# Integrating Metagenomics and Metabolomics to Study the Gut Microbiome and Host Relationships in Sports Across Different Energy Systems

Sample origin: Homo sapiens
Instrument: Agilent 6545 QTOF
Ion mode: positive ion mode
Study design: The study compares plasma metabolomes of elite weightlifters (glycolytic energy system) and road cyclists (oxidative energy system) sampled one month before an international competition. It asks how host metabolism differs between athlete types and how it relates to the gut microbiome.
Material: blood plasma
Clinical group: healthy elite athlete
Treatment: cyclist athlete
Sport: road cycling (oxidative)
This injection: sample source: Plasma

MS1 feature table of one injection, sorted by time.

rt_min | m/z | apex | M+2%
9.44 | 966.840 | 2.2e3 | -
9.44 | 1082.429 | 2.2e3 | -
9.44 | 1082.746 | 2.2e3 | -
9.44 | 959.174 | 2.1e3 | -
9.44 | 702.342 | 2.1e3 | -
9.44 | 1089.556 | 1.9e3 | -
9.44 | 1082.870 | 1.9e3 | -
9.44 | 1026.651 | 1.8e3 | -
9.44 | 966.888 | 1.8e3 | -
9.44 | 1088.181 | 1.7e3 | -
9.44 | 1082.500 | 1.7e3 | -
9.44 | 1018.821 | 1.6e3 | -
9.44 | 1022.942 | 1.5e3 | -
9.44 | 520.340 | 1.5e3 | -
9.44 | 1086.679 | 1.4e3 | -
9.46 | 1015.650 | 6.8e3 | -
9.46 | 1016.000 | 5.7e3 | -
9.46 | 1079.618 | 4.2e3 | 37
9.46 | 1023.585 | 4.2e3 | -
9.46 | 959.395 | 4.1e3 | -
9.46 | 1016.058 | 3.9e3 | -
9.46 | 1071.056 | 3.8e3 | -
9.46 | 1087.687 | 3.6e3 | -
9.46 | 1015.473 | 3.3e3 | -
9.46 | 1016.173 | 3.2e3 | -
9.46 | 966.394 | 3.1e3 | -
9.46 | 959.228 | 2.7e3 | -
9.46 | 959.276 | 2.5e3 | -
9.46 | 1082.609 | 2.4e3 | -
9.46 | 1090.628 | 2.4e3 | -
9.46 | 1082.680 | 2.3e3 | -
9.46 | 1071.557 | 2.2e3 | -
9.46 | 1090.809 | 1.9e3 | -
9.46 | 288.156 | 1.8e3 | -
9.46 | 1016.233 | 1.7e3 | -
9.46 | 1090.435 | 1.5e3 | -
9.46 | 1082.480 | 1.5e3 | -
9.46 | 952.221 | 1.4e3 | -
9.46 | 357.279 | 1.3e3 | -
9.46 | 1070.811 | 1.3e3 | -
